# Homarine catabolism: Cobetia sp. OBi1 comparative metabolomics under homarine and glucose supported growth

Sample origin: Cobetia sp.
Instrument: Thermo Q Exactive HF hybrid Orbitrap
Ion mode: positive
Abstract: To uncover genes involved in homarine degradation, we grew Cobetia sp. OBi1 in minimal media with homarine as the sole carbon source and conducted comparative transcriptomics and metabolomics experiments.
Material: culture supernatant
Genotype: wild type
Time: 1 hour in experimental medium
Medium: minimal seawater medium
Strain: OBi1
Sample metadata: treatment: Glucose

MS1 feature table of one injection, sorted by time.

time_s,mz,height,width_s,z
449,84.081,2.5e4,50,-
449,89.060,1.8e4,6,-
450,227.396,3.3e4,16,-
450,98.061,2.2e4,55,-
451,84.045,3.6e4,44,-
451,127.062,3.4e4,18,-
451,153.066,2.5e4,18,-
452,141.038,1.2e5,22,-
452,165.991,9.1e4,163,-
452,371.327,3.6e4,54,-
452,72.045,2.5e4,7,-
452,270.148,2.2e4,11,-
452,210.017,2.2e4,7,-
453,166.108,6.0e4,19,-
453,108.045,3.3e4,20,-
453,137.071,2.5e4,114,-
453,187.127,2.1e4,10,-
453,158.118,2.1e4,11,-
453,344.299,2.1e4,12,-
453,302.306,1.9e4,4,-
454,186.113,5.8e4,17,-
454,114.067,2.8e4,123,-
454,299.155,2.5e4,14,-
454,246.243,2.0e4,7,-
454,177.087,1.9e4,16,-
455,184.072,6.9e4,20,-
455,100.051,3.3e4,22,-
455,84.058,3.1e4,28,-
455,129.077,2.2e4,27,-
456,149.082,3.3e4,97,-
456,680.481,2.9e4,37,-
456,188.948,2.6e4,9,-
456,342.108,1.9e4,6,-
457,285.168,6.8e4,116,-
457,126.092,2.5e4,21,-
458,60.058,9.5e4,7,-
458,180.045,2.8e4,22,-
458,134.072,2.6e4,14,-
458,203.102,2.3e4,13,-
458,162.103,2.0e4,5,-
458,318.301,1.9e4,25,-
459,354.052,1.4e5,195,-
459,436.343,2.9e4,73,-
459,536.166,2.1e4,23,-
459,413.988,1.9e4,6,-
460,106.053,5.4e4,5,-
460,234.186,3.5e4,61,-
460,357.099,3.4e4,61,-
460,145.080,3.1e4,63,-
460,117.103,2.4e4,56,-
460,268.061,2.3e4,12,-
460,183.965,2.2e4,10,-
460,159.031,2.1e4,21,-
460,120.066,2.1e4,15,-
460,407.050,1.9e4,14,-
460,220.170,1.8e4,15,-
461,399.109,6.4e4,57,-
461,382.176,4.6e4,45,-
461,219.048,2.9e4,7,-
461,178.108,2.9e4,14,-
461,447.034,2.5e4,20,-
461,227.392,2.0e4,8,-
462,174.055,1.5e5,18,-
462,317.008,2.2e4,44,-
462,193.134,2.2e4,31,-
462,428.207,1.9e4,5,-
462,177.114,1.8e4,12,-
463,450.195,1.1e5,57,-
463,216.066,4.3e4,19,-
463,282.031,2.8e4,15,-
463,317.084,2.4e4,8,-
463,377.242,2.2e4,16,-
463,708.512,2.0e4,19,-
463,202.217,2.0e4,16,-
463,403.083,1.8e4,6,-
463,149.060,1.7e4,7,-
464,134.081,7.9e4,17,-
464,213.160,2.7e4,21,-
464,213.094,1.7e4,6,-
465,93.138,8.4e4,17,-
465,479.201,3.1e4,34,-
465,92.132,3.0e4,18,-
465,158.081,2.3e4,29,-
465,355.369,2.1e4,10,-
465,286.249,2.0e4,9,-
466,138.137,9.5e4,20,-
466,127.074,7.0e4,3,-
466,137.130,2.6e4,17,-
467,60.067,2.6e4,12,-
467,153.077,2.6e4,27,-
467,247.167,2.3e4,14,-
467,154.050,1.5e5,25,-
467,478.209,6.3e4,33,-
467,122.072,5.8e4,34,-
467,188.948,2.4e4,17,-
468,231.040,4.0e4,16,-
468,451.198,2.2e4,25,-
468,388.212,2.0e4,5,-
468,422.064,1.9e4,11,-
468,158.097,1.8e4,11,-
469,300.159,1.3e5,59,-
469,142.123,3.7e4,44,-
469,153.066,1.7e4,5,-
470,60.058,9.2e4,9,-
470,132.066,3.9e4,15,-
470,179.045,3.8e4,28,-
470,102.034,2.8e4,26,-
470,227.390,2.6e4,31,-
470,206.045,2.4e4,14,-
470,323.057,2.1e4,24,-
470,228.123,2.0e4,6,-
471,499.188,1.5e5,38,1
471,144.102,2.9e4,17,-
471,174.076,2.6e4,21,-
471,361.184,2.6e4,18,-
471,428.207,2.5e4,20,-
471,120.056,2.3e4,22,-
471,140.107,2.1e4,13,-
471,260.150,1.8e4,14,-
471,272.143,1.8e4,11,-
472,105.045,6.6e4,7,-
472,327.206,6.5e4,15,-
472,515.161,3.2e4,19,-
472,167.093,2.4e4,38,-
472,196.081,1.9e4,8,-
472,144.081,1.9e4,11,-
472,227.394,1.8e4,7,-
472,127.123,1.8e4,11,-
473,200.071,8.0e4,17,-
473,312.195,5.0e4,118,-
473,299.044,4.7e4,21,-
473,106.053,4.6e4,12,-
473,152.071,3.2e4,31,-
473,124.076,2.3e4,29,-
473,246.243,2.3e4,32,-
473,189.135,2.0e4,10,-
474,60.058,9.6e4,5,-
474,231.077,2.7e4,90,-
474,189.114,2.3e4,8,-
474,101.035,2.0e4,6,-
474,96.922,2.0e4,15,-
474,342.108,1.8e4,9,-
476,188.128,2.2e4,21,-
476,289.176,2.1e4,17,-
476,213.094,2.0e4,6,-
476,136.076,1.9e4,10,-
476,275.278,1.9e4,8,-
476,222.951,1.7e4,8,-
477,162.113,6.0e4,20,-
477,132.077,2.4e4,15,-
477,166.087,1.7e4,13,-
478,126.137,1.3e5,4,-
478,153.091,5.9e4,17,-
478,139.059,5.1e4,29,-
478,136.087,3.3e4,71,-
478,137.108,2.8e4,89,-
478,90.056,2.0e4,13,-
479,106.053,5.4e4,11,-
479,105.045,4.7e4,6,-
479,77.039,2.5e4,21,-
479,219.048,2.2e4,14,-
479,146.081,1.3e5,17,-
479,117.114,5.3e4,15,-
479,100.040,4.8e4,21,-
479,88.040,3.4e4,18,-
479,138.974,3.2e4,13,-
479,521.169,2.8e4,40,-
479,230.056,2.3e4,21,-
479,312.230,2.1e4,7,-
479,189.135,1.9e4,15,-
480,312.041,1.0e5,173,-
480,195.088,4.1e4,109,-
480,257.153,2.9e4,30,-
480,170.118,2.8e4,111,-
480,126.103,2.7e4,28,-
480,208.170,2.6e4,34,-
480,142.069,2.4e4,12,-
480,247.167,2.3e4,19,-
480,152.057,2.1e4,14,-
480,344.299,1.8e4,9,-
480,313.177,1.8e4,12,-
481,150.027,9.7e4,319,-
481,80.949,5.3e4,18,-
481,447.034,2.8e4,21,-
481,164.137,2.5e4,101,-
481,225.087,2.5e4,13,-
481,520.356,2.3e4,12,-
481,147.077,2.2e4,14,-
481,115.095,1.7e4,26,-
481,352.260,1.7e4,9,-
482,182.166,7.1e4,176,-
482,235.081,2.4e4,6,-
482,129.103,2.3e4,43,-
482,241.004,1.9e4,10,-
483,230.045,3.9e4,18,-
483,191.045,2.9e4,15,-
483,179.064,2.0e4,15,-
483,176.103,1.9e4,7,-
483,272.143,1.9e4,4,-
484,131.045,2.4e4,21,-
485,302.306,2.1e4,29,-
485,243.207,1.8e4,6,-
485,220.170,1.8e4,10,-
486,192.139,2.9e4,17,-
486,708.511,2.4e4,7,-
486,156.102,2.3e4,38,-
486,258.280,2.2e4,6,-
486,211.170,1.7e4,16,-
487,123.056,5.0e4,25,-
487,191.053,2.3e4,6,-
487,127.123,2.3e4,12,-
487,384.404,2.3e4,18,-
487,172.097,2.3e4,34,-
487,152.071,2.2e4,35,-
487,407.050,2.0e4,36,-
488,232.061,8.5e4,16,-
488,272.096,2.9e4,18,-
488,82.066,1.9e4,12,-
488,213.094,1.8e4,6,-
489,358.130,2.6e4,50,-
489,475.298,1.8e4,9,-
489,133.134,1.7e4,5,-
490,218.045,2.2e4,8,-
490,158.081,2.2e4,8,-
490,121.076,1.9e4,19,-
490,226.108,3.1e4,114,-
490,213.160,2.5e4,19,-
491,244.061,8.5e4,27,-
491,364.235,8.2e4,13,-
491,79.125,6.0e4,16,-
491,376.118,5.1e4,17,-
491,222.113,5.0e4,19,-
491,117.066,4.3e4,21,-
491,170.027,2.9e4,78,-
491,84.058,2.6e4,8,-
491,159.031,2.5e4,21,-
491,119.061,2.3e4,31,-
491,68.050,2.0e4,13,-
492,142.050,6.4e4,13,-
492,184.072,5.7e4,15,-
492,61.049,3.2e4,29,-
492,233.056,3.1e4,22,-
492,196.081,2.8e4,30,-
492,168.066,2.5e4,16,-
492,147.077,2.4e4,9,-
492,282.031,2.4e4,14,-
492,148.040,2.0e4,7,-
492,156.139,1.7e4,4,-
493,313.176,2.7e4,13,-
494,60.058,1.1e5,19,-
494,148.112,2.7e4,10,-
495,207.040,1.4e5,15,-
495,189.066,7.7e4,18,-
495,114.055,2.3e4,24,-
496,157.097,3.5e4,22,-
496,140.057,3.2e4,22,-
496,128.107,3.0e4,52,-
496,113.046,2.9e4,13,-
497,106.053,5.1e4,42,-
497,258.040,4.6e4,29,-
497,204.114,2.3e4,16,-
497,213.094,1.8e4,6,-
498,145.061,3.1e4,15,-
498,140.986,2.8e4,69,-
498,129.077,2.6e4,44,-
498,194.045,2.5e4,11,-
498,251.223,2.4e4,75,-
498,243.207,2.3e4,7,-
498,286.249,2.2e4,11,-
498,207.124,1.9e4,10,-
499,258.118,1.1e5,16,-
499,135.056,5.4e4,12,-
499,213.107,5.0e4,15,-
499,257.151,3.2e4,23,-
499,189.114,2.3e4,16,-
499,153.066,2.3e4,30,-
499,193.134,2.2e4,16,-
499,228.144,2.2e4,12,-
499,256.105,1.8e4,15,-
500,216.107,4.0e4,19,-
500,391.961,2.8e4,35,-
500,221.017,2.0e4,8,-
500,317.008,1.8e4,8,-
500,241.004,1.7e4,6,-
500,171.077,1.7e4,10,-
501,193.010,1.3e5,17,-
501,393.153,5.2e4,17,-
501,218.063,3.4e4,16,-
501,157.060,2.4e4,9,-
501,224.129,2.2e4,18,-
501,156.061,2.0e4,8,-
501,511.069,1.9e4,7,-
501,403.083,1.8e4,9,-
501,167.045,1.8e4,12,-
502,154.057,1.5e5,17,-
502,309.101,4.0e4,10,-
502,343.155,2.2e4,44,-
502,153.077,2.2e4,55,-
502,447.034,2.1e4,26,-
502,138.028,8.9e4,15,-
502,88.113,7.8e4,39,-
502,145.986,1.8e4,26,-
503,131.082,2.4e4,66,-
503,198.124,2.3e4,33,-
503,109.102,2.3e4,22,-
503,174.113,2.1e4,16,-
503,106.075,1.9e4,9,-
504,156.052,9.0e4,15,-
504,146.001,8.6e4,14,-
504,152.057,5.3e4,18,-
504,331.083,3.6e4,12,-
504,147.998,3.2e4,17,-
504,148.040,2.4e4,41,-
505,85.077,1.1e5,135,-
505,232.155,6.6e4,15,-
505,415.135,4.5e4,17,-
505,208.935,3.8e4,64,-
505,173.129,3.4e4,59,-
505,185.076,3.2e4,12,-
505,134.072,3.0e4,33,-
505,141.051,2.2e4,17,-
505,521.170,2.1e4,30,-
505,270.040,2.0e4,10,-
505,167.987,2.0e4,13,-
505,147.081,1.9e4,9,-
505,172.134,1.8e4,8,-
506,244.191,3.1e4,67,-
506,400.888,2.4e4,9,-
506,202.964,2.3e4,22,-
506,263.161,2.0e4,12,-
506,213.094,2.0e4,14,-
507,142.080,6.3e4,10,-
507,224.071,2.6e4,17,-
507,449.338,2.5e4,6,-
507,371.093,2.4e4,41,-
507,98.061,2.0e4,4,-
508,236.150,4.2e4,11,-
508,115.051,4.2e4,26,-
508,102.034,2.4e4,19,-
508,140.144,2.4e4,41,-
508,352.260,1.9e4,18,-
508,126.103,1.9e4,24,-
508,156.102,1.8e4,4,-
509,196.108,1.3e5,13,-
509,101.080,2.2e4,17,-
509,211.170,2.0e4,7,-
509,340.349,2.0e4,16,-
510,60.058,1.1e5,11,-
510,133.061,4.9e4,16,-
510,63.064,3.2e4,8,-
510,318.080,2.9e4,15,-
510,217.061,2.4e4,14,-
510,276.128,2.3e4,13,-
511,121.032,2.4e4,9,-
511,148.112,2.0e4,54,-
511,155.118,1.9e4,12,-
511,124.051,1.8e4,5,-
512,182.082,3.6e4,21,-
513,166.065,2.1e4,15,-
514,129.103,1.1e5,18,-
514,183.186,2.8e4,53,-
514,187.127,2.5e4,13,-
514,82.053,2.5e4,115,-
514,136.076,2.4e4,27,-
514,289.176,2.2e4,22,-
514,182.048,2.1e4,21,-
514,140.107,1.8e4,8,-
515,180.041,5.1e4,17,-
515,202.023,3.3e4,17,-
515,206.103,2.5e4,15,-
515,120.066,2.3e4,19,-
515,174.113,2.2e4,10,-
515,286.249,2.1e4,8,-
515,128.107,1.7e4,15,-
516,469.939,2.2e4,15,-
516,260.150,2.0e4,19,-
516,117.114,2.0e4,9,-
517,129.066,4.6e4,22,-
517,117.103,2.2e4,35,-
517,151.087,2.1e4,28,-
517,708.512,1.8e4,8,-
518,60.058,1.3e5,19,-
518,208.181,1.7e4,9,-
519,127.073,9.2e4,77,-
519,257.111,3.5e4,18,-
519,181.015,3.2e4,10,-
519,71.050,2.3e4,47,-
519,189.114,1.7e4,7,-
520,130.087,1.2e5,20,-
520,473.265,3.7e4,15,-
520,375.157,2.9e4,13,-
520,272.143,2.6e4,71,-
520,126.055,2.3e4,8,-
520,77.039,2.1e4,21,-
520,406.057,1.9e4,5,-
521,235.129,1.5e5,16,-
521,133.064,2.9e4,52,-
521,256.105,2.5e4,45,-
521,333.169,2.2e4,20,-
521,123.081,2.1e4,7,-
